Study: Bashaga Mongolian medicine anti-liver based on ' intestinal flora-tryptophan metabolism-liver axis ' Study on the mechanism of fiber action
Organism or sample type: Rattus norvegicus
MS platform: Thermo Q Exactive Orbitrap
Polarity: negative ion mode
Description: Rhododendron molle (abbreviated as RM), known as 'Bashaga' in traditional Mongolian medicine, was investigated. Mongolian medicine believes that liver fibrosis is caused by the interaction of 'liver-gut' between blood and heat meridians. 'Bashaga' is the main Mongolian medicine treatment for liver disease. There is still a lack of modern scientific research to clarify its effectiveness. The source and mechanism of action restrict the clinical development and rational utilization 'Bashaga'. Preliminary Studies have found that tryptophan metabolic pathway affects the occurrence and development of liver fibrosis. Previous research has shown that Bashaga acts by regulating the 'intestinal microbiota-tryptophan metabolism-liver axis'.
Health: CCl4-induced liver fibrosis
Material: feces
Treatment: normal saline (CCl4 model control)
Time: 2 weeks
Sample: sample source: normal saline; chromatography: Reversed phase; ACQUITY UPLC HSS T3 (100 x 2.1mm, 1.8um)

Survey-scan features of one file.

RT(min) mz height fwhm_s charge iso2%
2.54 316.188 8.4e4 9 - -
2.54 229.035 7.7e4 11 - -
2.54 292.050 7.7e4 25 - -
2.54 289.086 7.6e4 11 - -
2.54 234.044 7.2e4 17 - -
2.54 270.062 7.1e4 11 - -
2.54 333.076 6.8e4 23 - -
2.54 199.061 6.7e4 26 - -
2.54 159.065 6.0e4 24 - -
2.57 233.012 3.0e5 9 - -
2.57 287.089 2.6e5 11 - -
2.57 235.119 1.4e5 11 - -
2.57 298.061 1.2e5 9 - -
2.57 317.135 1.1e5 19 - -
2.57 211.072 1.1e5 17 - -
2.57 415.172 1.0e5 13 - -
2.57 239.036 9.6e4 8 - -
2.57 221.049 9.1e4 32 - -
2.57 387.141 7.5e4 8 - -
2.57 314.100 7.3e4 19 - -
2.57 201.040 7.0e4 15 - -
2.57 239.067 6.8e4 19 - -
2.57 213.124 6.6e4 11 - -
2.57 301.997 6.4e4 8 - -
2.57 327.120 5.8e4 15 - -
2.57 237.062 4.9e4 24 - -
2.57 288.073 4.5e4 15 - -
2.61 246.098 2.3e5 11 - -
2.61 357.080 2.0e5 9 - -
2.61 242.067 1.3e5 21 - -
2.61 293.115 1.2e5 13 - -
2.61 171.066 1.2e5 15 - -
2.61 243.051 1.0e5 17 - -
2.61 228.051 9.5e4 15 - -
2.61 223.065 9.1e4 19 - -
2.61 344.183 8.3e4 15 - -
2.61 179.038 7.5e4 9 - -
2.61 282.110 7.3e4 13 - -
2.61 219.087 7.0e4 13 - -
2.61 261.062 6.9e4 23 - -
2.61 303.018 5.9e4 11 - -
2.61 277.086 5.7e4 13 - -
2.61 244.119 5.3e4 19 - -
2.61 286.177 5.2e4 11 - -
2.64 215.002 3.0e5 9 - -
2.64 230.960 2.6e5 6 - -
2.64 258.098 2.6e5 11 - -
2.64 295.086 2.2e5 11 - -
2.64 289.050 1.7e5 11 - -
2.64 358.199 1.4e5 11 - -
2.64 271.094 1.4e5 19 - -
2.64 279.055 1.4e5 26 - -
2.64 164.071 1.3e5 9 - -
2.64 284.060 1.3e5 15 - -
2.64 291.996 1.3e5 17 - -
2.64 230.103 1.2e5 13 - -
2.64 218.013 1.2e5 15 - -
2.64 226.072 1.2e5 21 - -
2.64 251.060 1.2e5 19 - -
2.64 193.017 1.1e5 21 - -
2.64 334.141 1.1e5 9 - -
2.64 175.060 9.7e4 17 - -
2.64 143.034 8.6e4 23 - -
2.64 213.957 8.6e4 15 - -
2.64 353.136 8.5e4 9 - -
2.64 225.088 7.4e4 32 - -
2.64 328.052 7.2e4 15 - -
2.64 270.099 6.7e4 21 - -
2.64 329.136 6.4e4 17 - -
2.64 273.146 6.0e4 13 - -
2.64 363.087 5.7e4 17 - -
2.64 263.078 4.6e4 13 - -
2.64 157.069 4.3e4 11 - -
2.64 367.107 3.9e4 9 - -
2.68 231.135 3.6e5 11 - -
2.68 201.124 3.6e5 11 - -
2.68 275.114 3.4e5 15 - -
2.68 258.146 3.1e5 11 - -
2.68 173.045 2.6e5 19 - -
2.68 162.019 2.6e5 11 - -
2.68 299.125 2.4e5 9 - -
2.68 281.099 2.4e5 6 - -
2.68 325.961 2.3e5 11 - -
2.68 244.130 2.1e5 11 - -
2.68 217.119 2.0e5 11 - -
2.68 139.039 1.9e5 9 - -
2.68 269.114 1.8e5 11 - -
2.68 277.129 1.5e5 15 - -
2.68 307.176 1.5e5 11 - -
2.68 231.039 1.4e5 9 - -
2.68 321.156 1.3e5 19 - -
2.68 312.120 1.2e5 15 - -
2.68 175.025 1.1e5 21 - -
2.68 231.021 1.0e5 11 - -
2.68 229.083 9.5e4 9 - -
2.68 178.050 9.3e4 11 - -
2.68 213.088 6.6e4 23 - -
2.68 286.093 6.6e4 26 - -
2.68 273.055 6.3e4 17 - -
2.68 362.055 5.5e4 11 - -
2.68 297.109 5.4e4 15 - -
2.68 309.146 5.0e4 13 - -
2.68 368.157 4.7e4 9 - -
2.68 304.050 4.4e4 17 - -
2.68 375.076 4.4e4 11 - -
2.68 382.162 4.1e4 17 - -
2.68 179.936 4.1e4 21 - -
2.68 323.125 3.9e4 17 - -
2.68 117.918 3.7e4 21 - -
2.68 322.141 3.5e4 13 - -
2.71 273.135 3.8e5 11 - -
2.71 368.099 3.7e5 11 - -
2.71 227.140 2.6e5 11 - -
2.71 152.034 2.4e5 11 - -
2.71 431.094 2.0e5 9 - -
2.71 299.081 1.8e5 13 - -
2.71 200.092 1.3e5 13 - -
2.71 187.097 1.3e5 21 - -
2.71 231.033 1.2e5 23 - -
2.71 321.065 1.1e5 19 - -
2.71 212.056 1.1e5 25 - -
2.71 273.098 1.1e5 17 - -
2.71 217.071 9.8e4 21 - -
2.71 191.038 9.4e4 11 - -
2.71 230.013 9.0e4 23 - -
2.71 249.044 8.9e4 24 - -
2.71 387.189 7.0e4 15 - -
2.71 369.131 6.3e4 25 - -
2.71 343.115 6.2e4 13 - -
2.71 205.108 6.1e4 11 - -
2.71 315.065 5.8e4 19 - -
2.71 169.050 5.6e4 17 - -
2.71 408.178 5.1e4 9 - -
2.71 365.091 4.9e4 26 - -
2.71 331.013 4.6e4 11 - -
2.71 341.136 4.5e4 11 - -
2.71 284.078 4.4e4 15 - -
2.71 112.998 4.2e4 21 - -
2.71 269.067 4.2e4 19 - -
2.75 219.123 2.7e5 13 - -
2.75 269.151 2.7e5 6 - -
2.75 249.007 2.0e5 13 - -
2.75 214.108 1.8e5 11 - -
2.75 216.087 1.7e5 30 - -
2.75 302.172 1.4e5 11 - -
2.75 305.070 1.4e5 30 - -
2.75 240.051 1.3e5 13 - -
2.75 202.108 1.2e5 21 - -
2.75 317.034 1.1e5 17 - -
2.75 215.049 1.1e5 11 - -
2.75 260.114 1.0e5 11 - -
2.75 159.030 1.0e5 30 - -
2.75 319.140 9.9e4 17 - -
2.75 229.017 9.2e4 9 - -
2.75 784.149 7.6e4 11 - -
2.75 317.125 6.7e4 17 - -
2.75 363.076 6.7e4 13 - -
2.75 333.065 5.0e4 26 - -
2.79 228.033 3.3e5 9 - -
2.79 124.039 2.9e5 13 - -
2.79 285.055 2.3e5 6 - -
2.79 289.039 1.7e5 13 - -
2.79 269.078 1.6e5 13 - -
2.79 201.022 1.4e5 11 - -
2.79 395.171 1.4e5 6 - -
2.79 150.055 1.1e5 19 - -
2.79 261.007 1.1e5 13 - -
2.79 229.072 9.3e4 30 - -
2.79 224.056 7.9e4 36 - -
2.79 246.044 7.3e4 17 - -
2.79 338.089 6.2e4 13 - -
2.79 148.039 6.2e4 17 - -
2.79 397.223 5.9e4 21 - -
2.79 221.093 5.6e4 11 - -
2.79 236.056 5.6e4 17 - -
2.79 274.040 5.5e4 21 - -
2.79 118.932 5.4e4 23 - -
2.79 122.060 5.3e4 15 - -
2.79 219.033 4.7e4 21 - -
2.79 287.060 4.6e4 15 - -
2.79 241.899 4.4e4 21 - -
2.79 280.083 4.2e4 13 - -
2.82 263.060 3.9e5 11 - -
2.82 303.156 3.6e5 13 - -
2.82 115.039 2.5e5 9 - -
2.82 254.067 2.3e5 11 - -
2.82 297.066 2.0e5 9 - -
2.82 365.136 1.6e5 11 - -
2.82 284.114 1.5e5 9 - -
2.82 198.077 1.4e5 26 - -
2.82 210.040 1.3e5 13 - -
2.82 293.070 1.2e5 17 - -
2.82 319.049 1.0e5 15 - -
2.82 285.146 8.8e4 13 - -
2.82 311.125 8.5e4 17 - -
2.82 166.050 8.2e4 40 - -
2.82 234.040 8.2e4 9 - -
2.82 210.077 7.3e4 19 - -
2.82 310.094 5.4e4 15 - -
2.82 329.081 5.2e4 11 - -
